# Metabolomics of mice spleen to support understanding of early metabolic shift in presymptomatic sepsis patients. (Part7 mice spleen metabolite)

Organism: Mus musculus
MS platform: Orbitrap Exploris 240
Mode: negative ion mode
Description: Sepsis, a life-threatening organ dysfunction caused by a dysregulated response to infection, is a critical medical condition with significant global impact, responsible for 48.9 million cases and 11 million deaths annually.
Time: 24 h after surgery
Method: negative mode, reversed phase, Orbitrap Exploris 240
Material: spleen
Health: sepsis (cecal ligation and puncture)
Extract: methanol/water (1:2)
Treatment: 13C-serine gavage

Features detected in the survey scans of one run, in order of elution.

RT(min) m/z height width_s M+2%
6.83 428.201 1.7e5 3 -
6.83 594.330 1.4e5 3 -
6.83 531.187 8.7e4 3 -
6.83 563.124 8.4e4 3 -
6.83 271.065 7.6e4 3 -
6.83 444.197 7.2e4 3 -
6.83 590.999 6.4e4 6 -
6.83 366.044 6.0e4 3 -
6.84 377.081 5.4e5 3 46
6.84 402.021 4.4e5 3 -
6.84 592.372 3.4e5 3 -
6.84 413.131 2.8e5 3 -
6.84 367.052 2.6e5 3 -
6.84 418.084 2.5e5 3 -
6.84 404.017 2.3e5 3 -
6.84 445.068 2.3e5 3 17
6.84 887.398 2.3e5 2 -
6.84 406.084 2.2e5 3 -
6.84 313.132 2.1e5 3 -
6.84 403.027 1.9e5 3 -
6.84 420.083 1.9e5 3 -
6.84 609.237 1.8e5 3 -
6.84 376.073 1.8e5 3 -
6.84 523.011 1.6e5 3 -
6.84 435.056 1.3e5 4 -
6.84 608.231 1.3e5 2 -
6.84 369.049 1.2e5 3 -
6.84 903.496 1.2e5 3 -
6.84 563.194 1.2e5 3 -
6.84 393.125 1.1e5 3 -
6.84 321.163 1.1e5 2 -
6.84 362.133 1.0e5 3 -
6.84 236.979 1.0e5 4 -
6.84 513.056 1.0e5 3 -
6.84 490.066 1.0e5 4 -
6.84 340.151 9.9e4 3 -
6.84 315.130 9.6e4 3 -
6.84 407.114 8.9e4 3 -
6.84 410.055 8.6e4 3 -
6.84 381.076 7.5e4 4 -
6.84 426.034 7.1e4 3 -
6.85 300.193 3.8e5 3 -
6.85 102.949 3.3e5 4 -
6.85 856.425 1.9e5 3 -
6.85 578.356 1.6e5 3 -
6.85 498.341 9.9e4 3 -
6.85 230.140 9.9e4 3 -
6.85 414.186 8.9e4 3 -
6.85 474.239 8.8e4 3 -
6.85 425.027 7.3e4 4 -
6.85 618.388 6.9e4 3 -
6.86 614.239 4.5e5 3 37
6.86 641.258 4.0e5 3 -
6.86 937.458 3.1e5 3 -
6.86 340.224 2.5e5 3 -
6.86 637.246 2.3e5 3 -
6.86 673.314 2.0e5 3 -
6.86 578.263 1.9e5 3 -
6.86 570.221 1.9e5 3 -
6.86 311.943 1.2e5 3 -
6.86 357.948 1.2e5 3 -
6.86 723.185 1.1e5 3 -
6.86 713.156 9.3e4 3 -
6.86 301.914 6.9e4 3 -
6.88 92.920 8.1e4 65 -
6.88 172.098 8.0e4 3 -
6.88 709.340 7.9e4 3 -
6.89 844.445 1.1e5 3 -
6.89 371.230 1.0e5 5 -
6.90 545.252 3.9e5 3 -
6.90 357.128 2.6e5 3 -
6.90 330.204 2.4e5 3 -
6.90 289.141 2.2e5 3 -
6.90 350.151 2.1e5 3 -
6.90 362.208 1.2e5 3 -
6.90 243.135 1.0e5 4 -
6.90 205.840 7.6e4 5 -
6.90 279.112 6.6e4 3 -
6.90 661.405 6.3e4 3 -
6.91 136.910 3.6e5 53 -
6.91 617.331 8.2e4 3 -
6.91 488.066 7.0e4 3 -
6.92 456.063 2.9e5 3 -
6.92 446.034 1.6e5 3 -
6.92 372.214 1.3e5 7 -
6.93 461.089 1.3e5 3 -
6.93 430.160 1.3e5 3 -
6.93 451.061 8.1e4 3 -
6.93 384.154 7.1e4 3 -
6.94 723.337 1.6e5 3 -
6.94 358.198 1.2e5 5 -
6.94 344.219 1.2e5 6 -
6.94 791.324 1.2e5 3 -
6.94 274.166 1.1e5 3 -
6.94 713.308 1.1e5 3 -
6.94 740.326 9.7e4 3 -
6.95 748.848 4.9e5 5 -
6.95 384.175 2.0e5 3 -
6.95 378.204 1.3e5 3 -
6.95 333.178 1.1e5 3 -
